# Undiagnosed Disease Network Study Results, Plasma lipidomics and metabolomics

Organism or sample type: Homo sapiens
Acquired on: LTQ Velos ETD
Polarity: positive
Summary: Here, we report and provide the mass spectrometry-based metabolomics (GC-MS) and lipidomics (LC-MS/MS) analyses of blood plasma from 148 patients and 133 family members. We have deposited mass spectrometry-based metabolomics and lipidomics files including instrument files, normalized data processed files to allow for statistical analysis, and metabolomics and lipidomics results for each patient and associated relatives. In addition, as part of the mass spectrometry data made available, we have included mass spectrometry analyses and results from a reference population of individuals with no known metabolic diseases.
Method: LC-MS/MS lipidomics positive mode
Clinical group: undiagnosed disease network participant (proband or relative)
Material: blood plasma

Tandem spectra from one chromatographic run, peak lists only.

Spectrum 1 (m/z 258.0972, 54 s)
above 70% of base peak: 240.1605	241.1259. 30-70%: 217.0480	239.1659. 10-30%: 185.9922	197.9093	199.9008	215.0983	223.1785	234.8978.

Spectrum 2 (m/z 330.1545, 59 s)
above 70% of base peak: 330.1530. 10-30%: 186.1445	312.2651. below 10%: 238.2631	248.0804	253.1677	258.2219	269.9688	272.2013	313.2039.

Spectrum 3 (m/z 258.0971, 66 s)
above 70% of base peak: 240.1757. 30-70%: 201.1720	216.9750	241.1204. 10-30%: 94.0921	103.0049	173.0993	184.1718	186.1932	231.1002.

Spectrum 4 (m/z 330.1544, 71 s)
above 70% of base peak: 330.1585. 10-30%: 186.1044. below 10%: 145.0972	248.0512	252.0206	272.1991	285.9980	288.1321	311.3423	313.2703.

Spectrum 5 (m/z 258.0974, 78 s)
above 70% of base peak: 216.9159	241.1467. 30-70%: 200.1229	239.1230	240.2514. 10-30%: 111.0904	133.0396	161.2026	213.1160	223.1784.

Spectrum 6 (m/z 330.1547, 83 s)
above 70% of base peak: 186.1458	248.0688. 30-70%: 210.9721	272.1726	313.2279. 10-30%: 145.1809	187.1534	249.1657	269.8764	273.1691.

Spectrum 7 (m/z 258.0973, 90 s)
above 70% of base peak: 217.0117. 30-70%: 197.9582	216.0307	240.2247	241.1734. 10-30%: 103.0906	157.0342	169.2138	186.1176	215.1589.

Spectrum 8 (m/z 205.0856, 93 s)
above 70% of base peak: 149.0822. 10-30%: 146.9546	163.0122	187.2002. below 10%: 104.9163	119.0997	145.1176	163.8265	188.1864.

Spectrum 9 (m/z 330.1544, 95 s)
above 70% of base peak: 186.0948. 30-70%: 244.9528	272.2605	311.2737	312.1660	313.0347. 10-30%: 252.0305	257.0710	258.2365	269.2847.

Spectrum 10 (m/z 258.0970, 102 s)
above 70% of base peak: 216.9745	240.2135	241.2516. 30-70%: 171.0181	198.0852	199.1638	239.2634. 10-30%: 186.2182	200.0072	216.1781.

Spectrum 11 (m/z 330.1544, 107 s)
above 70% of base peak: 330.1551. 10-30%: 186.1231	247.9911	313.1888. below 10%: 244.9366	258.0477	270.0966	294.0836	311.2961	312.2613.

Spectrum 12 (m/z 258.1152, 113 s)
above 70% of base peak: 216.7531	240.2470	241.2447. 30-70%: 186.0172	198.0246. 10-30%: 191.1765	212.0922. below 10%: 183.1795	215.0847	230.7944.

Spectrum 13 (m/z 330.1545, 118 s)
above 70% of base peak: 330.1581. 10-30%: 270.0270	312.3014	313.1995. below 10%: 186.0203	197.2503	244.9539	248.0335	270.9309	272.2261.

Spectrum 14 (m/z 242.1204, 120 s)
above 70% of base peak: 224.1311	225.1449. 30-70%: 123.0868	182.2227	196.1829	199.1330	206.0576	218.9724. 10-30%: 109.8472	200.9100.

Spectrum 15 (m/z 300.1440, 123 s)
above 70% of base peak: 300.1433. 10-30%: 282.1623	283.2392. below 10%: 198.2210	226.0655	241.1246	242.0848	257.7644	264.2271	276.8729.

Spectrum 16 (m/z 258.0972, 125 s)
above 70% of base peak: 240.1119	241.2372. 30-70%: 198.0226	212.2206	222.2359. 10-30%: 161.1301	168.1670	176.0214	181.9961	216.9901.

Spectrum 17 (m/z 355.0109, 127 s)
above 70% of base peak: 309.0224. 30-70%: 293.0749	294.9253	337.0338. 10-30%: 247.0380	311.1104. below 10%: 238.9457	265.0266.

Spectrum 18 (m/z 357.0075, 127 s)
above 70% of base peak: 310.9332	338.8707. 30-70%: 294.9656	296.9472. 10-30%: 247.1436	312.9802. below 10%: 294.1041	295.9906	309.9370	312.0418.

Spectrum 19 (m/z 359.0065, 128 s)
above 70% of base peak: 312.9934	341.0122. 30-70%: 297.0745	298.9869. 10-30%: 247.1036	297.9724	312.0069	314.0053	315.1020	340.0427.

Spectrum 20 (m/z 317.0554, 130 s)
above 70% of base peak: 270.9745	299.0835	317.0577. 30-70%: 289.1069. below 10%: 213.0357	243.1816	259.1316	298.3315.

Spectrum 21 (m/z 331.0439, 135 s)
above 70% of base peak: 287.0374. 10-30%: 269.0251	313.1410. below 10%: 225.0242	231.1047	271.0034	298.2112.

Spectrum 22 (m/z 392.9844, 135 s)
above 70% of base peak: 357.0079. 30-70%: 355.0110. 10-30%: 155.0101. below 10%: 247.0929	296.9861	311.0015	332.9362	346.9614	361.0191	392.9892.

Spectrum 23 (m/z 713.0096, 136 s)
above 70% of base peak: 355.0109	357.0076	359.0067. 30-70%: 713.0071. 10-30%: 356.0142	358.0093. below 10%: 294.9892.

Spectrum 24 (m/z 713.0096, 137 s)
above 70% of base peak: 668.9695	681.3066	695.2034. 30-70%: 357.0407	359.0076	680.1782	694.2889. 10-30%: 355.0963	667.0771	677.1506.

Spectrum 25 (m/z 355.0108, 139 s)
above 70% of base peak: 308.9459	336.9930. 30-70%: 292.9497	294.9900	323.1390. 10-30%: 247.1471	311.0522. below 10%: 215.1347	281.2194	322.3837.

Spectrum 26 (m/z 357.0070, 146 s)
above 70% of base peak: 297.0509	311.1082	339.0785. 30-70%: 295.0201	315.2110	338.0941. 10-30%: 247.0547	283.2260	313.1090	348.8026.

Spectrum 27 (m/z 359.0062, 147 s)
above 70% of base peak: 313.0105	341.0789. 30-70%: 299.0111. 10-30%: 197.0799	211.0882	271.2000	285.1822	297.0375	301.1295	340.2511.

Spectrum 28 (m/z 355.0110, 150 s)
above 70% of base peak: 294.9688. 30-70%: 223.0951	273.1256	281.1501	308.9942	323.0935	337.2608. 10-30%: 209.1352	267.2047	293.0517.

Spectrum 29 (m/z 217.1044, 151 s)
above 70% of base peak: 189.2154	199.0341. 30-70%: 135.0816	155.0769	157.0930	171.0083	173.1940. 10-30%: 111.1382	176.0705. below 10%: 153.0433.

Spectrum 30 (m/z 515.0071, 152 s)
above 70% of base peak: 186.9949. 30-70%: 104.9919	268.9980.

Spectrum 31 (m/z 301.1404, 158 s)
above 70% of base peak: 218.9193. 30-70%: 136.9491. 10-30%: 227.1111	241.1754	245.0698	255.1107	283.0396	284.1343. below 10%: 202.9869	213.1776.

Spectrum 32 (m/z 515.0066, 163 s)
above 70% of base peak: 186.9950. 30-70%: 104.9919	268.9980. below 10%: 128.9532.

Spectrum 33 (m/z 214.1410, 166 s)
above 70% of base peak: 182.2166	196.1735. 30-70%: 197.0940. 10-30%: 154.0760	179.1842	186.1350. below 10%: 130.9453	139.1052	155.1085	173.1144.

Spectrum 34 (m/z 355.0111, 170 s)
above 70% of base peak: 337.0473. 30-70%: 281.1594	295.0932	308.9671	338.0534. 10-30%: 239.0994	267.1385	293.0837	311.0484. below 10%: 269.8354.

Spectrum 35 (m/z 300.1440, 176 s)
above 70% of base peak: 283.1379. 10-30%: 259.1399	300.1412. below 10%: 203.1588	241.1704	282.2868.

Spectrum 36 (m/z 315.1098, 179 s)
above 70% of base peak: 255.1443. 10-30%: 85.0923	256.1251	283.1588	297.1201. below 10%: 153.1428	243.1716	287.1374.

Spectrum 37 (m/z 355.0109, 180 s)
above 70% of base peak: 337.0211. 30-70%: 294.9014	309.1440. 10-30%: 263.2724	281.2974	293.1508	311.0973	338.1421. below 10%: 247.2011	297.0589.

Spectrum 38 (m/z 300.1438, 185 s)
above 70% of base peak: 283.0913. below 10%: 241.1639	255.1723	256.1078	259.2236	282.1525.

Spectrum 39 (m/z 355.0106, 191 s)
above 70% of base peak: 337.1853. 30-70%: 281.2700	295.0262	309.0340	338.2155. 10-30%: 245.2760	263.2577	293.0223	312.9829	336.2256.

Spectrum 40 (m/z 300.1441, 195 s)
above 70% of base peak: 283.1099. below 10%: 169.2069	242.1529	256.0151	282.0536.

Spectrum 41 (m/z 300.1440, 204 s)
above 70% of base peak: 283.0939. 10-30%: 282.0602. below 10%: 255.1422	256.1423	259.0051.

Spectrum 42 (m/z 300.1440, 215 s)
above 70% of base peak: 283.0319. below 10%: 168.0776	199.2412	239.8161	256.1869	259.0386	270.1216.

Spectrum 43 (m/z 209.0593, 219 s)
above 70% of base peak: 149.0409	190.9449. 30-70%: 166.9995.

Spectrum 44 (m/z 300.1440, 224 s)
above 70% of base peak: 300.1446. 30-70%: 283.1617. 10-30%: 282.1561. below 10%: 238.9814	239.9446	241.8495	255.3043	256.0608	258.9092	270.0193.

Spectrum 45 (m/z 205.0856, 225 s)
above 70% of base peak: 164.9199	187.1129. 30-70%: 121.1007	163.9685.

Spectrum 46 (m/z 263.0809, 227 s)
above 70% of base peak: 245.2754. 10-30%: 104.9669	203.0089. below 10%: 121.1525	135.1417	149.1833	193.1634	205.1260	221.1494	227.2774.

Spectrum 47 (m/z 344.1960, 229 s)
above 70% of base peak: 285.2071. 30-70%: 104.9918	256.0337	284.1927	312.1000. 10-30%: 112.0989	144.1008	183.1739	262.8962	262.9821.

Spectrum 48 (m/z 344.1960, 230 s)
above 70% of base peak: 285.2569. 30-70%: 300.1206	327.2666. 10-30%: 262.9139	284.3264	286.2001	326.1940. below 10%: 85.0614	183.2049	302.1160.

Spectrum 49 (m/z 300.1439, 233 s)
above 70% of base peak: 283.1356. 10-30%: 282.1438. below 10%: 163.0929	256.0146	283.7546.

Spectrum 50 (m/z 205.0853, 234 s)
above 70% of base peak: 163.9671	164.9189. 30-70%: 128.0801	180.1917	194.1120.

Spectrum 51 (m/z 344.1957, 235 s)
above 70% of base peak: 285.2061. 30-70%: 312.1019. 10-30%: 104.9919	144.1019	256.0334	284.1934. below 10%: 183.1731	262.9818	283.1875	300.0279.

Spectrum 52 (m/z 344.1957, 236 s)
above 70% of base peak: 285.1486. 10-30%: 85.0165	284.1322	299.9707	327.2181. below 10%: 183.1682	243.8886	262.9918	302.3208	326.2109.

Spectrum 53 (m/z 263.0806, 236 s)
above 70% of base peak: 263.0810. below 10%: 104.9919	180.9784	219.0916	245.2264.

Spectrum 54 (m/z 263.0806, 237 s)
above 70% of base peak: 245.1828. 10-30%: 105.1109. below 10%: 165.1360	167.0940	179.1949	203.2010	204.9024	223.0309	227.2198	245.9046.

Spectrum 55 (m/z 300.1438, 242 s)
above 70% of base peak: 283.2088. 10-30%: 282.3172. below 10%: 240.2064	265.2881	283.8648.

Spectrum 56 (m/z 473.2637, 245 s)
above 70% of base peak: 455.3449. 30-70%: 413.0944	437.1638. 10-30%: 357.2520	414.4117	415.1141	417.2694	428.9902	456.2490. below 10%: 438.0942.

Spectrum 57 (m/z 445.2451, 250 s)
above 70% of base peak: 427.3197	445.2434. 30-70%: 341.0176	409.3091. 10-30%: 300.1438	313.2148	329.2495	331.2286	385.1790	385.3086.

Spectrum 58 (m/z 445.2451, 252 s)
above 70% of base peak: 427.2928	429.0352. 10-30%: 329.1734	385.1213	409.3138	428.1637	436.7215. below 10%: 387.0611	399.3027	426.3194.

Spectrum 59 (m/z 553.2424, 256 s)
above 70% of base peak: 495.1907. 10-30%: 439.1272. below 10%: 186.2304	266.7052	280.9372	369.1850	375.4139	392.1237	394.6681	467.1084.

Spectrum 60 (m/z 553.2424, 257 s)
above 70% of base peak: 495.1273. 10-30%: 535.3804. below 10%: 493.1684	509.0136	534.4957.
